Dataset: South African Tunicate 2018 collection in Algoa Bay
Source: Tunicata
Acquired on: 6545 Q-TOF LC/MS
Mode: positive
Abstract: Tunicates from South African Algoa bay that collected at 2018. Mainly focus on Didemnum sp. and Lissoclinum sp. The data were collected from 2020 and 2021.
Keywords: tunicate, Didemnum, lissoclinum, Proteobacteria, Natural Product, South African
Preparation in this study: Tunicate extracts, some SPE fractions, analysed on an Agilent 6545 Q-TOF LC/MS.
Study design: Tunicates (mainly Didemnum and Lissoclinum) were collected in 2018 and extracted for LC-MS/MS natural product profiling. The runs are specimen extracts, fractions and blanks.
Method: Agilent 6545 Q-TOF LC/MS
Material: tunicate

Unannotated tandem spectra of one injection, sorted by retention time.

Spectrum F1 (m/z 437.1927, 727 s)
149.1343: 22
270.1745: 71
303.1155: 100
347.2670: 55
366.3731: 64

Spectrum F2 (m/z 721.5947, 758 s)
59.0594: 3
133.1030: 1
135.0784: 4
231.1004: 8
366.1403: 7
478.4712: 6
703.5786: 4
721.5938: 100

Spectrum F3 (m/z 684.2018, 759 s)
73.0465: 100
74.0472: 7
147.0647: 35
148.0634: 5
207.0314: 19
208.0335: 5
221.0829: 34
222.0846: 7
266.9984: 19
268.9955: 6
281.0504: 13
282.0516: 8
326.9618: 5
341.0168: 57
342.0169: 20
343.0136: 13
355.0682: 17
356.0704: 8
400.9834: 11
401.9803: 6
429.0851: 5
475.0042: 6

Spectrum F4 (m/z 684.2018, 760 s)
73.0463: 9
74.0469: 4
147.0647: 8
207.0325: 5
221.0835: 25
281.0507: 17
282.0519: 4
284.0482: 4
295.1035: 5
341.0160: 30
342.0206: 5
355.0692: 35
356.0708: 11
357.0624: 10
429.0562: 4
429.0876: 100
430.0883: 53
431.0852: 24
432.0840: 9
475.0066: 3
491.0555: 6
684.2003: 43

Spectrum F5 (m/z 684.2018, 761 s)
73.0467: 8
147.0642: 5
207.0315: 6
221.0834: 23
222.0853: 4
281.0492: 12
283.0515: 3
295.1012: 9
341.0175: 30
342.0187: 6
343.0139: 6
355.0688: 40
356.0692: 14
357.0678: 10
371.1004: 4
372.1006: 3
429.0873: 100
430.0884: 64
431.0872: 35
432.0890: 4
445.1188: 4
684.2028: 53

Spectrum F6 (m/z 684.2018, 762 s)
73.0467: 100
74.0459: 7
75.0436: 8
147.0644: 58
207.0315: 24
209.0282: 9
221.0835: 45
222.0865: 13
223.0622: 9
266.9985: 28
281.0500: 26
282.0517: 7
339.0378: 6
341.0175: 95
342.0181: 32
343.0189: 19
355.0682: 26
356.0706: 8
357.0679: 15
400.9820: 10
401.9861: 6
475.0009: 5

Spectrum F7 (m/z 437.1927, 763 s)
68.0497: 100
71.0843: 82
437.1887: 63

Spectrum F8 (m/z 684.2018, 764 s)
71.0865: 12
73.0467: 100
75.0421: 18
147.0640: 43
149.0445: 15
150.0627: 11
207.0326: 41
208.0295: 20
221.0825: 54
223.0801: 13
266.9975: 16
267.9983: 15
281.0495: 34
282.0544: 13
284.7253: 14
341.0152: 53
342.0207: 32
355.0673: 26
355.7229: 17
357.0612: 10
400.9814: 20
402.9766: 21

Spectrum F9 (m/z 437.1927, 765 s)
119.0846: 60
276.8181: 18
369.1839: 2
371.1793: 25
437.1893: 100

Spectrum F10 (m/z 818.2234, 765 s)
209.0647: 3
221.0833: 22
222.0835: 4
281.0501: 46
282.0491: 8
283.0483: 9
355.0702: 100
356.0712: 59
357.0667: 17
370.1276: 7
429.0861: 16
430.0891: 6
490.0554: 5
503.1077: 16
504.1056: 20
505.1003: 11
506.1012: 6
547.4703: 4
577.1285: 7
578.1236: 5
579.1130: 3
818.2228: 55

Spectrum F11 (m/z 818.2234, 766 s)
59.0497: 4
73.0464: 13
147.0645: 9
207.0289: 5
221.0841: 22
281.0508: 31
282.0518: 6
283.0455: 8
355.0698: 100
356.0703: 50
357.0667: 14
358.0670: 4
415.0344: 7
429.0862: 15
489.0550: 4
503.1092: 10
504.1125: 4
505.1006: 5
577.1244: 8
578.1373: 4
579.1224: 5
818.2201: 47

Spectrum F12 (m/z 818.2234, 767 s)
73.0466: 92
147.0651: 43
207.0329: 12
207.0691: 9
221.0832: 45
222.0847: 27
223.0797: 6
266.9980: 33
267.9973: 8
281.0500: 56
282.0503: 22
283.0493: 10
326.9677: 9
341.0156: 40
342.0202: 11
343.0158: 13
355.0692: 100
356.0692: 34
357.0649: 17
400.9868: 11
415.0333: 15
416.0351: 10

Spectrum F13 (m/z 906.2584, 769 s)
73.0459: 13
147.0632: 15
207.0329: 10
221.0844: 31
281.0505: 41
282.0484: 11
295.1026: 16
342.0164: 8
355.0698: 85
356.0686: 24
357.0697: 7
358.0668: 6
369.1203: 17
371.1051: 7
415.0337: 22
429.0886: 69
430.0898: 28
431.0870: 37
503.1042: 19
559.5526: 11
652.1448: 12
906.2545: 100

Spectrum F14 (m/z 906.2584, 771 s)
207.0299: 5
221.0863: 10
281.0491: 13
282.0493: 4
295.1037: 10
296.1006: 8
297.1082: 4
341.0146: 7
355.0681: 69
356.0696: 13
357.0685: 11
371.0994: 4
429.0865: 100
430.0879: 34
431.0819: 10
432.0860: 5
489.0440: 4
503.1026: 11
505.1057: 4
890.2305: 4
891.2274: 4
906.2578: 69

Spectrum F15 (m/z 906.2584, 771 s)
73.0465: 100
74.0495: 5
147.0650: 48
148.0644: 5
207.0316: 20
209.0282: 3
221.0840: 36
222.0844: 5
266.9979: 25
267.9964: 6
268.9935: 5
281.0495: 25
282.0486: 21
285.0094: 3
324.9854: 6
326.9648: 9
341.0178: 22
342.0193: 8
343.0156: 4
355.0681: 17
400.9827: 5
402.9787: 3

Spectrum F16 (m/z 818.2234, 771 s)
73.0469: 6
147.0653: 6
207.0318: 4
208.0295: 3
221.0838: 31
223.0843: 5
281.0508: 23
282.0517: 12
295.1055: 3
341.0187: 4
341.0526: 4
355.0692: 100
356.0699: 40
357.0681: 14
415.0366: 6
429.0899: 12
430.0883: 10
431.0878: 3
503.1060: 17
504.1068: 8
577.1252: 5
818.2221: 41

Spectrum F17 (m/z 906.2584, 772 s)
147.0638: 6
207.0299: 7
221.0836: 33
223.0799: 9
281.0493: 12
282.0473: 10
295.1035: 13
296.1017: 8
341.0161: 24
342.0195: 7
355.0693: 100
356.0684: 20
357.0717: 11
369.1141: 7
371.0975: 6
429.0874: 93
430.0879: 35
431.0880: 22
503.1038: 11
651.1360: 8
889.2264: 10
906.2571: 66

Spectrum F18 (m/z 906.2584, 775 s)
221.0835: 23
281.0500: 25
282.0484: 8
295.1042: 8
341.0171: 7
355.0694: 68
356.0701: 18
357.0662: 8
358.0681: 4
369.1224: 5
400.9832: 5
415.0352: 4
429.0872: 100
430.0884: 38
431.0844: 20
432.0887: 5
503.1058: 10
504.1024: 8
577.1200: 5
653.1400: 2
889.2278: 5
906.2569: 66

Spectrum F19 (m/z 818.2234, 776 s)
147.0634: 5
207.0293: 8
221.0844: 29
281.0500: 42
282.0507: 12
283.0477: 5
295.1030: 7
341.0202: 5
343.0119: 6
355.0689: 100
356.0688: 35
357.0681: 24
415.0724: 4
429.0872: 17
430.0885: 9
503.1097: 15
504.1066: 5
505.1057: 6
577.1265: 4
578.1222: 4
579.1238: 6
818.2221: 35

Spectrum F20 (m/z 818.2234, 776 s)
73.0466: 58
147.0647: 58
148.0681: 10
207.0319: 26
209.0314: 8
221.0838: 75
222.0856: 25
223.0804: 14
266.9983: 26
281.0506: 100
282.0508: 17
283.0453: 9
326.9689: 16
341.0163: 42
342.0197: 13
343.0184: 9
355.0692: 96
356.0680: 43
357.0680: 29
400.9846: 14
415.0367: 23
429.0853: 11

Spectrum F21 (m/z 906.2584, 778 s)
73.0464: 7
147.0646: 7
221.0846: 29
222.0844: 6
223.0806: 6
281.0498: 28
282.0526: 4
295.1017: 9
297.0991: 4
341.0157: 7
355.0689: 88
356.0696: 18
357.0670: 14
369.1231: 6
429.0884: 100
430.0884: 37
431.0860: 25
432.0839: 4
503.1070: 7
504.1108: 4
578.1246: 4
906.2565: 63

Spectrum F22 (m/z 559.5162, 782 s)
559.5164: 100
559.8603: 2

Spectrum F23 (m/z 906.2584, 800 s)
73.0466: 4
147.0638: 4
207.0315: 8
221.0849: 22
281.0502: 41
295.1019: 17
296.1010: 10
341.0162: 14
342.0158: 5
355.0703: 96
356.0703: 19
357.0673: 12
369.1209: 5
400.9859: 5
415.0353: 5
429.0869: 100
430.0888: 42
431.0886: 25
432.0897: 7
503.1055: 14
577.1311: 6
906.2576: 69

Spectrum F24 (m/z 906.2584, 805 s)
73.0462: 41
147.0648: 63
207.0314: 17
221.0843: 59
222.0853: 23
223.0795: 6
266.9979: 12
281.0502: 69
282.0520: 28
295.1024: 13
296.1043: 6
341.0174: 67
342.0182: 24
343.0131: 12
355.0694: 100
356.0698: 18
357.0650: 20
415.0343: 14
416.0366: 9
429.0887: 40
430.0887: 26
431.0870: 17

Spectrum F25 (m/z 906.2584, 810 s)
147.0635: 7
192.9800: 7
207.0332: 7
221.0843: 46
222.0841: 13
281.0506: 35
282.0470: 9
295.1027: 14
296.0993: 8
341.0156: 17
355.0685: 86
356.0695: 16
357.0670: 21
369.1175: 6
371.0990: 15
429.0882: 100
430.0888: 19
431.0880: 41
446.1204: 10
890.2206: 12
904.3365: 8
906.2575: 78

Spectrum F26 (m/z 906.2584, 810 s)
73.0469: 85
147.0654: 45
148.0647: 18
207.0308: 40
221.0836: 75
222.0836: 21
266.9967: 28
281.0503: 59
282.0523: 33
295.1026: 14
296.1031: 18
307.2767: 13
341.0167: 100
342.0167: 37
343.0142: 51
355.0689: 92
356.0685: 12
357.0691: 24
429.0872: 62
430.0876: 13
431.0833: 18
432.0834: 14

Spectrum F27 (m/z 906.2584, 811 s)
73.0458: 8
148.0639: 4
221.0836: 21
222.0853: 13
223.0797: 8
281.0496: 21
283.0515: 6
341.0226: 6
355.0683: 68
356.0684: 7
357.0709: 8
371.1037: 10
416.0240: 6
429.0881: 100
430.0873: 44
431.0831: 19
432.0869: 8
445.1131: 6
489.0561: 5
503.1039: 10
891.2274: 6
906.2552: 51

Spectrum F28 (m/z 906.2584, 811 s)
147.0639: 31
148.0641: 13
207.0334: 28
208.0315: 26
221.0835: 52
222.0830: 31
223.0624: 8
223.0822: 16
281.0503: 60
282.0455: 9
341.0168: 100
342.0197: 24
343.0119: 9
355.0690: 85
356.0677: 51
357.0659: 19
358.0618: 8
400.9829: 28
415.0339: 13
429.0863: 38
430.0916: 27
489.0489: 8

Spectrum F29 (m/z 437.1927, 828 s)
55.0550: 73
107.0866: 47
185.0405: 24
186.0439: 15
278.8234: 23
361.9742: 23
437.1964: 100

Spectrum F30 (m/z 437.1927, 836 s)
186.0489: 54
211.0986: 61
211.1284: 3
303.1159: 38
437.1886: 100

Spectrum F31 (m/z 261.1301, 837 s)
71.0863: 37
87.0421: 94
122.0824: 100
154.0769: 21
163.0843: 31
180.1217: 44
220.1546: 59

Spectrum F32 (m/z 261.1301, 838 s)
56.0496: 9
57.0687: 17
73.0304: 9
99.0429: 27
178.0920: 12
186.0511: 4
214.2165: 36
235.1911: 17
261.1304: 100

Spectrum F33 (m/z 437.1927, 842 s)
73.0279: 81
121.1004: 48
161.0914: 49
330.2060: 3
437.1884: 100

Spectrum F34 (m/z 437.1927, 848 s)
74.0589: 48
84.0811: 87
123.0897: 83
135.8919: 100
174.1019: 58
185.8164: 34
299.1113: 79
324.2647: 68
380.3325: 47

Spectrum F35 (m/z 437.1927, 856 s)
136.0837: 13
180.1714: 47
185.0396: 73
186.0738: 100
291.2325: 5
303.1228: 67
359.1718: 73

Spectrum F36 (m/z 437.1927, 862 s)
88.0755: 92
184.0699: 33
227.8736: 100
242.1384: 45

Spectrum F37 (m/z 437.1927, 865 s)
167.1202: 2
184.0722: 2
187.1228: 6
219.1714: 3
311.0302: 4
335.1385: 2
352.1841: 3
363.2074: 3
379.1263: 2
379.2080: 4
382.9047: 1
404.2923: 1
437.1928: 100

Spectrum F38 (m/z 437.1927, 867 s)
95.0866: 33
192.1462: 67
214.2489: 73
272.1323: 15
356.1447: 94
367.0987: 100
377.1983: 57
405.1610: 35
408.7162: 3
437.1898: 90

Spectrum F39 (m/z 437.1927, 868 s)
70.0649: 100
186.0723: 10
186.1482: 35
217.9691: 19
252.1400: 25
261.0960: 45
285.8622: 44
322.1176: 39
326.8709: 13
330.8677: 19
355.0891: 62
412.1594: 49
433.9351: 7
437.1918: 45

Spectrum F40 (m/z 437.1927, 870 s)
86.0947: 63
107.0078: 14
213.1380: 34
237.0033: 46
254.0079: 12
276.8613: 64
276.8928: 4
298.3453: 47
303.1194: 17
326.0003: 18
422.2803: 21
437.1992: 100

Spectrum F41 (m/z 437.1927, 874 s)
83.0077: 49
86.0971: 23
90.9758: 15
102.0534: 45
158.8670: 18
179.1790: 45
188.8076: 3
195.0476: 49
212.1997: 11
217.9639: 16
224.9515: 13
235.0062: 44
242.1515: 16
243.9039: 42
276.8194: 36
293.8066: 47
362.2741: 18
437.1939: 100

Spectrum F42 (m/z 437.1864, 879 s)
84.0796: 60
118.0646: 3
124.9990: 53
126.8771: 30
132.8735: 15
165.9626: 100
199.8935: 29
219.7885: 43
247.1547: 19

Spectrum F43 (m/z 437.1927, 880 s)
147.0419: 24
184.0726: 26
212.0646: 33
243.1353: 48
243.1713: 2
247.9421: 73
320.1030: 23
361.9764: 48
405.0831: 19
437.1921: 100

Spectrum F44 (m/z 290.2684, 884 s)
59.9303: 23
86.0616: 7
98.0953: 26
122.0811: 51
140.8757: 35
145.9059: 35
233.1752: 51
242.2463: 92
242.2780: 4
243.2489: 44
244.8771: 36
251.1252: 11
272.2621: 2
290.2667: 100

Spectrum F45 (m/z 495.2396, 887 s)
69.0716: 78
70.0738: 17
81.0316: 34
88.0199: 76
95.0484: 78
131.0049: 61
135.1085: 100
145.0181: 48
166.0725: 43
166.1089: 3
194.0470: 64
225.1013: 32
225.9368: 28
228.0886: 54
234.8234: 8
256.8463: 38
305.1733: 8

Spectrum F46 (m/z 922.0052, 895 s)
229.9187: 13
664.6551: 6
677.9875: 2
781.5318: 12
789.9766: 5
797.5629: 11
864.4465: 9
864.5388: 2
875.4669: 3
884.3297: 8
886.5437: 8
922.0088: 100

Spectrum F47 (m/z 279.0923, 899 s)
169.1051: 6
194.8425: 10
202.0529: 23
204.0744: 19
204.8311: 24
205.8328: 9
240.9515: 15
264.1207: 13
279.0905: 100

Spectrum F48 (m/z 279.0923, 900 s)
82.9442: 88
103.0384: 14
127.0778: 14
144.8651: 23
171.0311: 18
174.8795: 33
189.8742: 14
190.8336: 48
191.8647: 41
194.8387: 100
201.0529: 4
207.8766: 80
217.8617: 40
218.8358: 49
238.1257: 43
253.1172: 17
261.8548: 60

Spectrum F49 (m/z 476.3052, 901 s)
89.0590: 70
133.0841: 62
177.1102: 26
184.0732: 42
220.8601: 47
239.0963: 28
246.8592: 37
297.7682: 42
305.0588: 29
311.2810: 28
318.7954: 18
329.7557: 3
341.7709: 74
345.8194: 17
348.8288: 11
379.7421: 83
389.7170: 45
447.1960: 100
460.2816: 43

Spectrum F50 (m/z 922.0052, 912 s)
177.9832: 41
229.9240: 17
238.9539: 67
321.0027: 25
339.9376: 47
361.9375: 32
368.9704: 33
370.9730: 65
389.9342: 71
433.9353: 32
543.9622: 50
545.9510: 38
657.9739: 41
667.5196: 33
677.9730: 93
683.4644: 10
785.4220: 11
789.9819: 31
790.0164: 22
790.9847: 68
791.2596: 14
922.0040: 100

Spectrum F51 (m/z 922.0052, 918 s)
115.9564: 6
769.5705: 5
902.0010: 3
915.0352: 6
922.0074: 100

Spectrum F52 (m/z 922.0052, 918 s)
104.1053: 6
204.0845: 6
227.9232: 11
339.9374: 16
424.2632: 1
545.9589: 3
785.6655: 6
841.5720: 8
920.4250: 3
922.0071: 100

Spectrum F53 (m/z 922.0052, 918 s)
95.0104: 14
184.0738: 13
229.9190: 26
248.9985: 3
299.9276: 16
321.9277: 15
337.9406: 14
433.9379: 13
454.9294: 17
463.9428: 16
545.9455: 18
565.9589: 4
657.9701: 30
677.9826: 41
678.1874: 2
678.9731: 17
698.9760: 2
709.4252: 8
771.0063: 5
789.9892: 14
790.9847: 7
922.0069: 100

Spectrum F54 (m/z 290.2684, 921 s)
56.0497: 77
58.0656: 76
74.0589: 83
123.0847: 57
186.8345: 45
190.9143: 100
209.1185: 36
228.7947: 57
242.2456: 41
243.2461: 57
290.2659: 72

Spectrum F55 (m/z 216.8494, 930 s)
55.9335: 58
57.9343: 8
72.9370: 33
73.0638: 18
84.9594: 31
111.8687: 100
113.8720: 15
113.9097: 10
119.0590: 19
127.8641: 24
128.8764: 6
129.8779: 64
131.8787: 11
140.8712: 20
143.8586: 3
146.8650: 4
159.8540: 3
162.8328: 11
172.8591: 22
